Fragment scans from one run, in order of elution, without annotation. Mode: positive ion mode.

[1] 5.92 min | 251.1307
m/e|rel_int
111.081|16.6
141.035|87.4
173.066|16.2
175.030|21.6
177.068|13.6
189.016|13.0
195.071|16.2
201.012|14.3
203.045|13.8
205.032|22.8
206.986|47.3
209.047|100.0
219.068|54.8
233.045|76.0

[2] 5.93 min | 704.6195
m/e|rel_int
364.218|4.7
396.218|40.1
397.277|11.2
437.053|4.4
478.990|4.9
554.866|8.1
558.273|100.0
559.238|36.7
560.270|7.8
569.056|8.8
612.334|4.6
630.117|7.3
660.092|6.0
687.971|10.7

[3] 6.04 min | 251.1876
m/e|rel_int
111.042|17.3
139.021|24.8
140.994|100.0
147.041|20.1
156.995|17.9
175.052|42.5
177.041|29.7
189.023|15.7
191.027|16.1
205.130|20.8
207.054|24.5
209.048|86.4
218.988|31.7
233.030|83.8

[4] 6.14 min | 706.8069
m/e|rel_int
380.302|5.1
381.333|3.7
398.283|36.6
399.308|11.1
560.325|100.0
561.285|35.1
562.305|7.9

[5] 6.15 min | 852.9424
m/e|rel_int
398.296|23.4
399.159|4.8
560.333|4.4
706.399|100.0
707.335|47.6
708.348|12.0

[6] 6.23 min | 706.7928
m/e|rel_int
380.312|5.4
398.277|32.3
399.305|10.2
560.323|100.0
561.282|35.9
562.226|5.3

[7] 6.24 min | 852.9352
m/e|rel_int
380.244|3.1
398.308|19.1
399.333|9.0
706.398|100.0
707.354|59.6
708.365|14.8

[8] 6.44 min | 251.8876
m/e|rel_int
138.988|90.7
167.052|7.2
173.021|11.7
174.063|7.3
177.055|10.3
187.093|6.7
189.083|9.7
205.023|53.7
206.029|8.3
209.066|17.5
221.097|7.8
233.016|100.0
234.016|20.8
235.021|13.8

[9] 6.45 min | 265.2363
m/e|rel_int
139.019|9.3
175.060|3.3
177.063|4.7
191.051|3.6
203.050|100.0
204.041|10.4
219.017|4.6
247.014|85.9
248.031|12.5

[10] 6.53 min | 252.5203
m/e|rel_int
139.019|15.6
157.024|3.6
169.069|4.4
174.042|6.2
175.073|3.5
189.082|4.8
191.095|3.3
205.060|15.3
206.086|3.9
207.098|7.1
209.059|3.4
233.030|100.0
234.025|15.1
235.077|20.0

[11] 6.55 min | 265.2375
m/e|rel_int
125.089|10.0
139.021|12.1
140.976|4.2
175.004|5.4
177.042|5.9
203.029|100.0
203.991|11.0
219.014|4.1
247.001|82.1
247.961|7.3

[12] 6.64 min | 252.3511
m/e|rel_int
138.974|18.2
141.018|12.0
149.043|7.9
167.014|8.0
169.017|16.8
175.076|7.7
205.067|22.3
207.071|19.3
209.056|33.9
219.010|9.0
223.085|8.5
233.037|100.0
233.987|11.4
235.044|20.7

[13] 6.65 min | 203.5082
m/e|rel_int
105.125|15.0
107.044|4.6
119.043|52.6
121.094|19.8
123.101|77.5
133.077|25.5
135.147|4.4
147.078|100.0
148.014|7.0
158.976|5.3
161.037|32.4
173.037|8.0
175.079|12.6
187.147|7.8

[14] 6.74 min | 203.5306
m/e|rel_int
107.048|29.8
109.107|51.4
118.996|47.7
121.019|29.6
123.080|82.6
133.051|35.1
147.030|100.0
159.072|31.0
160.084|19.6
161.073|52.6
174.004|12.9
174.929|9.6
175.156|11.5
184.836|13.9

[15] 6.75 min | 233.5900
m/e|rel_int
138.976|13.8
145.041|30.7
147.085|5.1
159.042|6.8
163.074|10.7
173.045|92.6
174.007|15.4
187.071|14.1
189.021|18.4
191.055|56.5
201.044|60.4
202.064|5.4
205.046|100.0
206.026|9.4

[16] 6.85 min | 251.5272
m/e|rel_int
111.053|9.6
139.033|28.6
140.995|58.4
169.019|25.8
175.043|11.3
191.064|10.7
195.015|10.8
205.009|34.5
207.063|11.2
209.046|80.1
210.060|9.1
219.002|45.7
233.051|100.0
234.025|15.5

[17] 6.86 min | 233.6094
m/e|rel_int
138.994|83.0
145.058|37.8
146.990|8.5
163.069|10.1
173.034|95.8
174.058|24.9
187.053|12.3
189.015|27.1
190.045|13.0
191.057|53.6
201.022|66.7
202.044|12.4
205.061|100.0
215.013|13.8

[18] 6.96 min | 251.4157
m/e|rel_int
111.042|4.9
139.027|16.9
140.996|15.4
169.065|3.9
173.059|3.8
175.055|4.1
205.037|11.6
207.016|8.3
209.071|21.7
219.024|10.3
231.053|11.2
232.058|4.8
233.069|100.0
233.987|5.4

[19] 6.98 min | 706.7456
m/e|rel_int
233.004|3.2
380.302|3.3
398.312|33.3
399.270|10.7
554.069|10.0
554.592|4.0
555.122|5.9
560.324|100.0
561.294|39.7
562.300|6.3
660.106|3.0

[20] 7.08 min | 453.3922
m/e|rel_int
172.992|7.3
175.068|4.3
191.057|5.8
201.083|6.5
205.080|6.4
233.044|100.0
234.050|11.5
393.836|3.2
409.146|3.6
417.044|3.0
419.161|3.4
435.163|14.1
437.179|9.2

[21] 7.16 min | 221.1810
m/e|rel_int
123.069|6.6
137.080|6.0
147.077|21.9
161.095|6.3
165.056|87.6
166.054|4.3
175.063|73.9
176.120|7.5
177.122|4.3
183.030|100.0
184.046|10.1
203.049|59.3
203.971|3.6

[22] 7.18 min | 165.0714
m/e|rel_int
121.178|66.4
137.057|100.0
149.828|8.4

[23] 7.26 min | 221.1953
m/e|rel_int
121.077|6.0
137.081|5.6
147.039|23.9
148.107|6.0
149.107|9.3
161.084|12.1
165.023|89.8
173.022|9.8
175.028|66.6
176.028|5.5
177.030|24.2
183.015|92.0
201.104|23.8
203.081|100.0

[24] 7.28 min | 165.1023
m/e|rel_int
118.021|65.9
121.040|26.0
122.991|100.0
135.014|68.8
137.018|14.8

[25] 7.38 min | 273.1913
m/e|rel_int
163.147|34.1
175.096|57.4
176.937|35.3
210.047|40.9
213.075|67.5
214.897|82.8
227.981|33.5
230.988|41.0
235.959|37.2
253.086|55.5
254.198|65.7
255.028|100.0
256.996|30.9
263.928|42.2

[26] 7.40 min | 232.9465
m/e|rel_int
138.976|44.9
145.003|28.4
147.073|23.4
156.985|13.6
173.019|46.8
175.107|15.1
177.044|14.6
187.081|14.2
189.039|22.9
191.037|75.2
200.995|87.6
202.996|13.9
204.998|100.0
219.014|13.7

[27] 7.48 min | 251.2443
m/e|rel_int
139.021|18.7
140.996|100.0
142.027|8.9
147.003|7.4
157.000|7.4
175.048|27.9
177.036|27.6
181.025|10.4
189.032|13.6
191.036|7.3
204.994|6.6
209.035|12.0
219.015|16.2
233.053|24.2

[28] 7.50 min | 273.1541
m/e|rel_int
144.102|58.6
163.008|50.8
179.041|34.8
185.037|34.7
209.085|75.4
213.127|35.1
224.991|100.0
227.064|81.0
252.945|59.9
254.304|51.3
255.055|72.1
257.022|35.1
261.908|82.2
270.898|81.9

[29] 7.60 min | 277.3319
m/e|rel_int
121.089|42.9
135.099|100.0
146.988|14.4
149.077|27.4
154.957|9.8
159.011|22.1
163.072|16.1
181.050|9.5
195.128|14.2
221.022|12.5
235.069|14.5
241.071|12.8
259.171|40.6
260.113|14.1

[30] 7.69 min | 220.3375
m/e|rel_int
107.085|12.6
125.002|11.9
135.086|12.7
145.010|42.1
147.038|14.1
149.076|10.2
159.092|29.4
161.122|18.7
165.040|21.2
173.036|27.3
174.990|16.5
177.077|59.4
183.005|14.2
201.091|100.0

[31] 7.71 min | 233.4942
m/e|rel_int
139.013|95.0
144.981|22.6
151.030|10.9
157.054|17.6
173.024|100.0
174.079|23.4
177.100|10.5
187.016|15.5
189.018|47.0
189.186|9.0
191.061|33.9
200.992|42.3
205.049|87.9
215.139|12.5

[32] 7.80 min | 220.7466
m/e|rel_int
123.060|18.5
133.039|22.3
137.032|16.4
147.027|43.8
159.071|29.9
161.096|32.8
165.041|74.0
173.059|28.6
175.022|51.3
177.119|25.1
183.043|52.1
201.093|100.0
202.078|15.3
203.102|86.9

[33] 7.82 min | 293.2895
m/e|rel_int
138.995|97.4
139.971|6.1
145.078|6.6
173.077|4.0
173.977|4.5
177.067|3.1
189.080|5.6
205.064|34.4
206.033|3.7
233.023|100.0
234.047|13.2
251.060|6.2
257.167|4.9
275.138|20.3

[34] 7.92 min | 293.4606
m/e|rel_int
131.079|10.0
138.974|49.5
171.023|6.5
175.041|5.7
202.972|27.1
223.015|9.4
233.052|100.0
239.106|8.7
251.007|17.3
252.990|11.9
265.978|6.2
274.092|12.8
275.113|74.7
276.101|13.3

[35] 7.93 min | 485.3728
m/e|rel_int
233.050|4.5
467.152|100.0
468.159|41.0
469.183|10.4

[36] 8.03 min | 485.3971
m/e|rel_int
189.084|7.4
233.974|4.4
235.081|100.0
236.051|9.8
251.058|49.2
252.113|5.8
373.080|11.2
374.033|4.7
423.175|4.3
455.126|6.0
466.114|4.7
467.155|84.5
468.162|27.7
469.208|6.5

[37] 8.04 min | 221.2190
m/e|rel_int
118.893|13.5
132.962|12.3
145.124|10.5
147.074|12.5
159.078|12.0
160.907|35.1
165.028|11.7
173.018|18.4
175.001|13.9
177.092|13.4
183.079|11.2
201.126|100.0
202.043|8.7
203.060|46.9

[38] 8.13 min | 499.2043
m/e|rel_int
159.089|4.7
175.052|3.4
189.074|3.4
203.057|6.1
235.091|100.0
236.066|20.3
247.022|3.6
265.076|7.3
453.110|9.1
454.191|4.8
455.160|4.7
463.141|5.7
481.108|25.4
482.150|7.6

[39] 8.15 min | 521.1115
m/e|rel_int
257.038|56.2
258.046|7.8
287.011|100.0
288.009|14.1
477.159|8.1

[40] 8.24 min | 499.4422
m/e|rel_int
202.984|8.7
207.095|9.9
235.082|68.9
236.071|8.1
251.045|9.8
275.129|9.0
285.041|9.5
437.189|7.4
453.140|100.0
454.157|27.0
455.122|9.5
481.126|53.4
482.128|23.4
483.057|10.7

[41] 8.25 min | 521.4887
m/e|rel_int
251.136|6.1
257.019|28.9
258.179|6.8
273.005|39.9
287.005|100.0
288.002|16.3
395.034|8.3
396.065|6.1
433.183|7.8
477.138|54.6
478.168|20.3
503.075|17.0
504.050|8.7
505.222|7.9

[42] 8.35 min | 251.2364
m/e|rel_int
138.984|52.7
141.017|100.0
147.058|18.2
167.045|17.6
175.063|38.5
177.024|29.3
189.032|14.8
191.031|15.9
205.014|31.8
209.039|29.1
219.049|68.5
223.074|13.1
231.076|10.7
233.065|85.4

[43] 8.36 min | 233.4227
m/e|rel_int
138.996|100.0
142.079|7.4
145.003|24.7
148.908|6.9
162.987|8.9
173.051|30.4
174.084|11.2
175.008|7.9
177.059|18.2
186.998|10.3
189.090|12.4
191.005|15.0
201.038|25.1
205.025|46.9

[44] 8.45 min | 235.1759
m/e|rel_int
147.066|21.1
157.047|20.7
159.034|86.5
161.077|9.0
175.057|34.9
176.057|38.3
179.055|7.9
185.084|13.3
189.082|66.2
191.081|100.0
193.118|10.8
203.015|64.9
207.073|17.5
217.067|21.1

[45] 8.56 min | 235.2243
m/e|rel_int
131.118|9.1
139.071|9.0
147.083|19.5
157.075|20.1
159.076|94.3
175.077|36.5
176.080|37.2
185.050|25.6
189.078|61.5
191.071|100.0
193.069|10.7
203.041|66.1
207.072|26.5
217.072|26.1

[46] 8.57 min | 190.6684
m/e|rel_int
133.063|42.8
144.084|31.7
147.016|100.0
147.861|8.4
156.991|28.3
159.036|80.5
160.053|35.6
163.061|44.0
163.211|32.4
171.986|4.8
172.928|36.1
174.897|51.5

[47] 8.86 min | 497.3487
m/e|rel_int
234.075|3.6
235.092|4.1
291.981|4.8
378.110|3.3
379.092|100.0
380.052|36.1
381.091|16.0
382.149|3.3
438.235|3.1
438.834|3.2
439.656|6.1
440.177|3.5
479.108|3.1
481.154|6.5

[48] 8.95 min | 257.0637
m/e|rel_int
135.076|26.9
136.053|17.5
173.803|35.5
180.022|100.0
180.990|21.6
183.022|18.8
187.022|21.3
212.959|20.5
233.835|19.8
237.138|79.4
237.843|32.9
239.022|32.9
241.084|16.6

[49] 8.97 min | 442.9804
m/e|rel_int
173.078|5.5
174.995|5.0
225.051|5.8
277.249|5.3
283.144|5.3
315.156|100.0
316.136|25.0
397.235|17.7
399.208|15.8
405.261|7.6
407.267|10.6
423.208|33.6
425.270|40.9
426.249|9.9

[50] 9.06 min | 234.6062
m/e|rel_int
131.080|17.7
147.046|43.3
157.030|56.6
159.080|100.0
161.028|20.9
174.050|18.7
175.098|50.7
175.992|22.5
185.020|41.4
189.082|60.7
191.090|64.1
193.009|19.7
203.014|56.1
207.133|18.6

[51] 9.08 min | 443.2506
m/e|rel_int
261.067|13.1
264.309|13.7
315.135|40.1
395.168|25.0
396.280|14.1
397.258|23.4
405.205|25.3
406.264|13.1
407.188|34.0
408.204|15.8
423.217|100.0
424.184|48.5
425.208|80.1
426.275|55.9

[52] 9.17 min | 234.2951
m/e|rel_int
144.058|57.9
147.008|43.2
157.028|50.1
159.050|86.8
174.077|35.0
175.107|39.9
176.007|68.1
185.034|91.1
187.093|31.6
189.047|100.0
191.134|91.4
193.065|36.9
203.057|68.9
207.048|68.2

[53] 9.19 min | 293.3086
m/e|rel_int
109.067|29.5
119.016|6.3
137.058|86.0
147.042|9.5
163.066|11.4
165.083|44.7
169.020|9.0
191.082|6.8
215.089|7.1
229.100|7.2
239.066|19.4
257.085|19.8
275.126|100.0
276.186|12.1

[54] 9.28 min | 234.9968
m/e|rel_int
138.997|18.1
147.029|34.4
151.080|18.6
157.085|37.5
159.051|100.0
175.063|79.9
176.077|56.8
184.993|37.9
189.057|89.4
191.079|84.5
193.057|22.6
203.037|88.7
207.106|37.5
217.031|24.9

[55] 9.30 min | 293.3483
m/e|rel_int
109.057|32.1
136.957|61.4
147.021|13.8
164.937|13.6
165.177|17.3
171.053|10.3
173.022|12.5
229.090|9.3
235.209|9.6
257.066|22.7
258.077|11.6
275.121|100.0
276.061|19.5
291.746|10.6

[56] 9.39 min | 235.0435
m/e|rel_int
131.047|18.8
147.058|36.5
157.029|28.0
159.093|100.0
161.060|14.4
175.055|42.7
176.031|27.7
185.037|21.0
189.079|66.3
191.085|76.8
193.049|23.4
203.039|60.1
207.077|28.7
216.993|20.1

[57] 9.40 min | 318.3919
m/e|rel_int
265.195|7.0
270.227|6.4
282.234|50.7
283.240|12.5
300.209|100.0
301.210|17.5

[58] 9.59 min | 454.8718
m/e|rel_int
175.085|100.0
176.043|18.5
177.068|4.2
201.062|3.4
203.032|5.5
207.009|3.9
235.056|27.3
236.057|6.6
279.168|4.7
409.108|4.8
437.223|4.6
438.161|3.6

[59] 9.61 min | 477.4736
m/e|rel_int
243.028|20.6
245.011|8.9
257.034|100.0
258.030|12.0
421.200|14.5
433.172|49.7
434.159|18.0
435.204|7.8
439.226|17.5
440.159|18.0
457.216|33.7
458.251|71.3
459.223|25.2
460.347|9.6

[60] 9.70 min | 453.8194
m/e|rel_int
159.042|9.6
175.069|65.7
189.022|6.9
203.105|12.7
207.069|10.8
221.090|7.8
235.083|100.0
329.143|6.9
399.109|8.1
411.198|10.6
420.119|7.2
423.107|9.7
435.234|7.9
437.213|27.2

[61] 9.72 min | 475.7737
m/e|rel_int
243.116|13.7
257.083|39.0
293.080|8.5
315.038|9.1
318.230|8.4
319.104|15.6
421.206|22.5
433.163|78.0
439.173|45.2
440.224|14.3
456.173|15.6
457.210|100.0
458.244|49.2
459.315|8.8

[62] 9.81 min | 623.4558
m/e|rel_int
351.052|6.0
369.139|41.0
405.207|6.4
423.101|100.0
424.131|22.1
441.135|18.0
477.155|44.1
478.176|8.7
495.186|48.3
496.173|11.5
551.160|79.7
552.134|22.4
569.104|78.4
570.091|21.1

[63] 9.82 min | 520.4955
m/e|rel_int
183.989|100.0
184.943|4.2
253.018|9.9
318.219|6.9
350.053|3.4
405.004|5.7
422.246|6.6
451.152|3.6
501.280|10.3
502.262|75.5
502.974|7.7
503.232|15.5
504.217|11.2
513.053|6.3

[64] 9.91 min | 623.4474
m/e|rel_int
330.252|59.6
369.087|57.3
423.139|92.3
424.118|21.3
477.222|51.3
495.178|50.3
512.251|19.6
551.123|60.0
552.094|21.9
569.116|100.0
587.124|21.5
604.265|48.2
605.077|19.5
607.166|19.7

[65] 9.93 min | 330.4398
m/e|rel_int
187.866|3.7
205.053|3.7
218.908|5.1
257.182|5.4
265.116|8.2
279.029|4.4
282.221|6.8
283.206|4.6
294.225|74.9
295.191|19.5
300.253|6.3
312.197|100.0
312.867|4.4
313.160|19.2

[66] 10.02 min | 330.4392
m/e|rel_int
138.956|13.5
219.959|21.4
222.947|10.5
229.272|9.9
272.065|18.5
277.055|14.3
287.959|10.4
294.229|31.4
295.105|10.4
301.247|17.8
311.236|20.7
312.213|100.0
313.168|36.8
316.959|16.6

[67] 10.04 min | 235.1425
m/e|rel_int
131.043|18.8
139.018|17.9
147.080|28.5
157.078|34.7
159.067|100.0
175.041|49.5
176.029|36.6
179.049|15.5
185.037|40.0
189.044|76.2
191.073|99.0
203.039|50.1
207.063|27.1
217.067|20.2

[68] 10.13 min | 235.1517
m/e|rel_int
131.072|18.3
139.030|15.9
147.044|32.1
157.026|35.1
159.053|100.0
175.054|52.1
176.077|33.5
185.028|39.4
189.038|62.5
191.050|77.3
193.029|16.6
203.033|50.6
207.036|22.7
217.037|21.5

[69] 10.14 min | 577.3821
m/e|rel_int
251.130|10.6
271.119|14.9
297.028|10.6
298.067|12.2
344.260|100.0
407.086|14.9
425.288|12.1
435.133|9.4
540.111|9.2
544.235|12.7
557.954|9.6
558.248|64.8
559.179|49.6
560.284|21.9

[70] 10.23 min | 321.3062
m/e|rel_int
119.035|7.1
123.041|10.6
167.109|9.1
179.064|100.0
180.115|15.8
187.144|8.4
235.091|7.8
253.108|11.5
261.155|19.4
265.096|61.9
266.118|17.3
285.099|9.2
303.164|57.6
304.211|18.2

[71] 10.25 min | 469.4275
m/e|rel_int
147.091|4.5
175.066|4.2
185.074|4.7
203.056|4.6
207.065|4.9
208.112|7.2
235.059|100.0
236.062|13.0
283.196|5.3
301.125|5.9
345.112|4.2
425.185|6.9
451.147|13.0
452.352|10.1

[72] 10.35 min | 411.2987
m/e|rel_int
149.066|10.1
194.988|39.4
199.032|12.1
215.130|37.1
217.092|100.0
218.103|14.7
243.110|17.4
244.084|31.0
245.087|21.5
313.129|12.4
339.085|15.3
353.167|17.0
393.169|39.0
394.284|16.1

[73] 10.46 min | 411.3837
m/e|rel_int
194.995|39.7
215.155|23.9
217.079|88.8
217.990|29.6
243.118|29.9
244.107|30.9
283.075|23.3
289.044|25.6
353.207|22.4
365.203|24.5
367.140|23.0
392.067|21.7
393.228|100.0
394.169|45.9

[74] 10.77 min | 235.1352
m/e|rel_int
131.048|13.3
138.984|13.8
147.050|40.3
156.986|19.0
159.070|100.0
175.081|44.7
176.019|24.0
185.071|40.7
189.033|72.0
191.085|80.7
193.028|17.2
203.045|55.6
207.051|34.9
217.019|17.7

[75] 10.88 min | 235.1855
m/e|rel_int
131.058|15.1
147.066|21.3
157.078|45.3
159.078|83.3
161.017|16.6
175.089|53.0
176.085|40.0
185.083|39.7
189.065|77.9
191.070|100.0
193.104|14.4
203.055|72.7
207.040|40.7
217.047|23.2

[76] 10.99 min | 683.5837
m/e|rel_int
243.081|15.1
287.088|13.7
331.149|15.4
347.072|8.6
419.173|38.3
435.122|14.7
463.153|14.3
557.208|40.2
558.222|8.8
597.207|100.0
598.230|31.1
611.196|10.4
652.321|7.9
665.224|9.9

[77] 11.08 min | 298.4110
m/e|rel_int
112.960|31.2
155.115|56.4
163.084|37.6
184.116|51.9
196.990|77.7
207.081|43.1
269.147|28.4
270.179|35.6
277.143|81.8
279.164|100.0
279.866|42.1
280.069|64.2
281.057|38.2
282.242|27.0

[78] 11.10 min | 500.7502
m/e|rel_int
235.028|4.5
236.102|11.3
359.123|12.0
454.292|6.7
482.329|100.0
483.319|35.7
484.296|5.4
485.218|57.0

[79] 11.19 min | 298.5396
m/e|rel_int
113.116|67.6
179.020|11.8
201.147|62.8
230.989|7.7
261.178|26.2
262.115|14.2
279.052|40.7
279.244|100.0
279.716|6.1
280.303|16.5

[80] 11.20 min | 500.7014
m/e|rel_int
236.121|5.7
359.080|4.3
454.327|6.6
481.324|6.7
482.324|100.0
483.330|40.6
484.335|8.4
485.230|19.8

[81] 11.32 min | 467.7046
m/e|rel_int
206.022|17.9
212.057|52.3
219.010|17.2
233.028|31.4
235.090|100.0
283.089|23.9
350.186|15.7
362.222|19.5
389.212|22.0
448.215|31.1
449.191|92.7
450.247|62.4
451.123|23.2
451.338|22.8

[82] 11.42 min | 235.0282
m/e|rel_int
119.115|16.8
131.073|21.5
147.087|31.6
157.033|49.5
159.086|92.6
175.041|64.8
176.079|49.1
185.050|51.1
189.118|79.2
191.065|100.0
193.022|27.0
203.033|71.4
207.065|44.8
217.035|26.6

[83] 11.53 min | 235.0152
m/e|rel_int
131.065|20.1
147.054|36.9
157.059|33.0
159.063|100.0
161.051|22.7
175.031|44.0
176.035|34.8
185.049|29.6
189.046|85.0
191.078|81.2
193.037|22.9
203.057|55.2
207.111|31.1
217.010|24.9

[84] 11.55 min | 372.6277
m/e|rel_int
120.049|88.0
181.070|19.8
221.013|19.1
227.044|18.4
265.083|17.2
326.170|22.0
328.272|100.0
329.264|34.1
337.295|39.4
338.135|22.6
353.256|53.0
354.157|37.7
355.268|35.2
356.098|18.6

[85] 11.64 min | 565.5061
m/e|rel_int
255.011|11.1
273.001|4.0
315.164|100.0
316.114|21.9
333.170|89.1
334.192|17.3
335.055|5.0
463.149|4.5
531.346|3.9
546.284|7.5
547.212|22.2
548.172|9.2
549.238|87.0
550.278|10.1

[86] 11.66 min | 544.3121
m/e|rel_int
309.166|18.0
311.153|100.0
377.252|61.8
378.205|18.3
393.247|30.7
394.251|13.8
481.134|26.8
499.102|15.4
512.240|14.1
524.293|23.3
525.278|60.5
526.132|36.3
527.287|35.0
528.251|20.2

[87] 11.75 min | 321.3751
m/e|rel_int
109.073|11.5
123.046|19.1
131.073|9.0
135.116|8.3
137.095|10.2
149.082|8.3
173.081|9.9
179.068|70.2
253.106|11.8
261.128|11.6
265.114|100.0
266.119|12.2
303.166|55.6
304.153|12.0

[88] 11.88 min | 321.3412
m/e|rel_int
123.075|23.1
177.070|21.5
179.087|100.0
205.068|14.6
211.104|16.4
215.096|14.5
233.046|14.1
253.074|22.1
265.111|89.0
279.062|13.9
285.187|17.2
301.296|17.4
303.138|89.3
304.291|18.4

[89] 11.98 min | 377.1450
m/e|rel_int
157.074|31.8
195.048|39.9
223.103|52.9
249.011|45.2
251.028|100.0
251.195|38.7
252.081|49.0
283.148|40.4
293.156|52.8
305.069|50.9
328.955|29.8
332.030|28.0
343.303|31.3
360.119|31.3

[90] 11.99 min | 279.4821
m/e|rel_int
109.071|55.9
123.076|67.8
137.127|47.5
149.070|32.9
151.077|25.0
159.069|32.3
161.086|27.0
173.185|40.7
187.046|30.6
209.085|29.6
223.134|59.6
243.112|70.1
244.153|26.9
261.130|100.0

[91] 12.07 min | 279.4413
m/e|rel_int
109.068|81.3
123.068|76.3
137.121|68.6
147.037|39.6
149.022|46.0
161.103|32.4
173.116|38.6
177.077|36.6
187.046|76.7
195.127|25.3
205.057|48.4
223.094|34.5
243.186|73.7
261.148|100.0

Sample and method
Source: Fungi
Mass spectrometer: amaZon X
Preparation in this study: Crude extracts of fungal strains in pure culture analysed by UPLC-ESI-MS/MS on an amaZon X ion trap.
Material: crude extract of pure fungal culture
Method: UPLC-ESI-MS/MS, amaZon X
Setting: root endosphere isolate
Title: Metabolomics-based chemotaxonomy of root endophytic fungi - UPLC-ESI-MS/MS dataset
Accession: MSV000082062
